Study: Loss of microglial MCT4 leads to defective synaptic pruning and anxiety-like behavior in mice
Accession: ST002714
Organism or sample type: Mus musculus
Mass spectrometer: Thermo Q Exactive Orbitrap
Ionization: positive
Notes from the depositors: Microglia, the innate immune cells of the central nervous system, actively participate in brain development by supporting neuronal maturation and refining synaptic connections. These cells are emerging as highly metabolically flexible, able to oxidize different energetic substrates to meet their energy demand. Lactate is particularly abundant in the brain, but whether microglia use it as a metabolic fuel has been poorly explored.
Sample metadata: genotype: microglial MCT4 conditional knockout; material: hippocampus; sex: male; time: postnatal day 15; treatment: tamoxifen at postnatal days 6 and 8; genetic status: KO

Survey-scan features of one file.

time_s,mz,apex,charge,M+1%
45,267.989,8.5e4,-,-
45,98.036,8.2e4,-,-
45,160.017,7.6e4,-,-
45,93.034,7.6e4,-,-
45,220.507,7.5e4,-,-
45,177.007,6.8e4,-,-
45,143.011,6.0e4,-,-
45,164.930,5.7e4,-,-
45,107.518,5.3e4,-,-
46,202.029,1.3e5,-,-
46,102.037,8.6e4,-,-
46,180.045,7.3e4,-,-
46,110.025,6.6e4,-,-
46,136.931,6.5e4,-,-
46,419.989,6.2e4,-,-
46,261.918,5.2e4,-,-
46,106.539,3.2e5,-,-
46,444.001,2.7e5,-,-
46,182.029,2.0e5,-,-
46,123.052,1.8e5,-,-
46,232.962,1.6e5,-,-
46,110.017,1.3e5,-,-
46,243.017,1.1e5,-,-
46,275.935,1.0e5,-,-
46,242.935,7.4e4,-,-
46,86.026,4.7e5,-,-
47,146.981,2.0e5,-,-
47,230.010,1.4e5,-,-
47,214.518,1.4e5,-,-
47,154.985,1.1e5,-,-
47,393.019,9.7e4,-,-
47,236.957,7.8e4,-,-
47,242.536,7.7e4,-,-
47,222.023,7.6e4,-,-
47,307.962,4.9e4,-,-
47,211.941,4.2e5,-,-
47,229.975,3.7e5,-,-
47,104.964,2.6e5,-,-
47,386.047,2.1e5,-,-
47,428.028,1.3e5,-,-
47,500.951,1.0e5,-,-
47,448.979,8.5e4,-,-
47,189.958,8.0e4,-,-
47,168.014,1.3e5,-,-
47,191.935,7.8e4,-,-
47,445.003,5.9e4,-,-
48,223.523,1.2e5,-,-
48,288.942,1.4e5,-,-
48,94.546,6.1e4,-,-
48,235.031,2.1e5,-,-
48,76.076,8.9e4,-,-
48,130.534,7.9e4,-,-
49,222.504,2.6e5,-,-
49,214.003,1.9e5,-,-
49,287.889,7.1e4,-,-
49,272.970,6.3e4,-,-
49,73.532,5.7e4,-,-
49,172.977,5.9e5,-,-
49,194.036,3.3e5,-,-
49,246.019,1.9e5,-,-
49,173.523,1.8e5,-,-
49,331.077,1.6e5,-,-
49,308.073,1.5e5,-,-
49,308.110,1.3e5,-,-
49,182.528,1.2e5,-,-
49,311.091,1.0e5,-,-
49,308.108,1.0e5,-,-
49,231.029,8.8e4,-,-
49,76.022,8.0e4,-,-
49,537.059,7.8e4,-,-
49,656.139,7.8e4,-,-
49,125.516,6.7e4,-,-
49,289.034,6.6e4,-,-
49,256.032,6.3e4,-,-
49,166.991,5.6e4,-,-
49,281.990,5.6e4,-,-
49,546.085,5.3e4,-,-
49,116.510,5.1e4,-,-
49,273.039,4.9e4,-,-
50,149.033,1.6e5,-,-
50,156.518,1.3e5,-,-
50,199.017,1.2e5,-,-
50,275.981,9.9e4,-,-
50,427.005,9.5e4,-,-
50,274.972,9.4e4,-,-
50,220.507,9.3e4,-,-
50,228.991,8.0e4,-,-
50,375.062,7.5e4,-,-
50,562.051,7.0e4,-,-
50,312.028,7.0e4,-,-
50,613.160,6.3e4,-,-
50,347.041,6.3e4,-,-
50,235.993,5.0e4,-,-
50,195.029,6.5e5,2,18
50,405.023,6.2e5,1,16
50,213.019,4.7e5,-,-
50,373.086,3.4e5,-,-
50,133.032,3.3e5,-,-
50,389.051,3.2e5,-,-
50,203.996,2.8e5,-,-
50,225.016,1.9e5,-,-
50,123.052,1.3e5,-,-
50,260.008,1.2e5,-,-
50,242.502,1.0e5,-,-
50,104.053,9.9e4,-,-
50,269.006,9.3e4,-,-
50,395.068,8.7e4,-,-
50,174.024,8.0e4,-,-
50,208.999,7.8e4,-,-
50,503.000,7.5e4,-,-
50,487.028,7.2e4,-,-
50,301.034,6.5e4,-,-
50,187.985,6.0e4,-,-
50,123.060,2.5e5,-,-
50,170.013,2.2e5,-,-
50,152.521,2.0e5,-,-
50,218.024,1.3e5,-,-
50,290.045,1.3e5,-,-
50,123.062,1.2e5,-,-
50,190.003,9.4e4,-,-
50,70.029,6.7e4,-,-
50,182.993,4.5e4,-,-
51,115.029,5.8e5,-,-
51,320.007,1.9e5,-,-
51,152.002,1.3e5,-,-
51,205.029,1.2e5,-,-
51,114.010,1.0e5,-,-
51,103.521,9.2e4,-,-
51,233.982,6.7e4,-,-
51,135.003,6.1e5,-,-
51,185.985,5.2e5,-,-
51,126.537,3.9e5,-,-
51,211.039,3.7e5,-,-
51,106.023,2.3e5,-,-
51,153.041,2.2e5,-,-
51,216.018,2.2e5,-,-
51,113.035,2.0e5,-,-
51,174.992,1.8e5,-,-
51,136.005,1.7e5,-,-
51,188.023,1.6e5,-,-
51,254.045,1.6e5,-,-
51,212.946,1.6e5,-,-
51,231.991,1.2e5,-,-
51,318.999,1.2e5,-,-
51,174.035,1.1e5,-,-
51,245.077,1.1e5,-,-
51,130.526,1.1e5,-,-
51,230.983,1.1e5,-,-
51,248.149,1.1e5,-,-
51,349.118,1.1e5,-,-
51,190.964,1.1e5,-,-
51,229.012,1.0e5,-,-
51,232.013,9.9e4,-,-
51,137.525,9.7e4,-,-
51,304.034,9.3e4,-,-
51,193.002,8.2e4,-,-
51,341.989,7.7e4,-,-
51,183.042,6.5e4,-,-
51,326.016,6.4e4,-,-
51,267.989,6.4e4,-,-
51,173.001,5.8e4,-,-
51,262.023,5.4e4,-,-
51,128.986,5.2e4,-,-
51,243.990,4.8e4,-,-
51,268.104,3.0e5,-,-
51,189.958,6.1e4,-,-
52,165.055,3.9e5,-,-
52,123.044,2.4e5,-,-
52,297.962,1.5e5,-,-
52,147.044,1.2e5,-,-
52,169.086,9.6e4,-,-
52,164.991,7.3e4,-,-
52,136.076,5.8e5,1,10
52,239.936,1.7e5,-,-
52,190.071,1.6e5,-,-
52,115.964,1.6e5,-,-
52,215.016,1.5e5,-,-
52,331.915,1.4e5,-,-
52,287.980,1.3e5,-,-
52,212.053,1.2e5,-,-
52,234.928,7.5e4,-,-
52,190.988,6.9e4,-,-
52,238.000,6.9e4,-,-
52,229.032,6.9e4,-,-
52,182.979,6.9e4,-,-
52,259.550,6.6e4,-,-
52,315.943,6.2e4,-,-
52,210.061,5.5e4,-,-
52,262.062,5.2e4,-,-
52,332.934,4.9e4,-,-
52,181.084,4.8e4,-,-
52,210.471,4.7e4,-,-
52,134.523,4.5e4,-,-
52,236.972,5.5e4,-,-
53,214.026,5.1e4,-,-
53,125.096,4.5e4,-,-
53,272.969,4.2e4,-,-
53,90.008,1.9e5,-,-
53,136.049,1.7e5,-,-
53,121.966,7.5e4,-,-
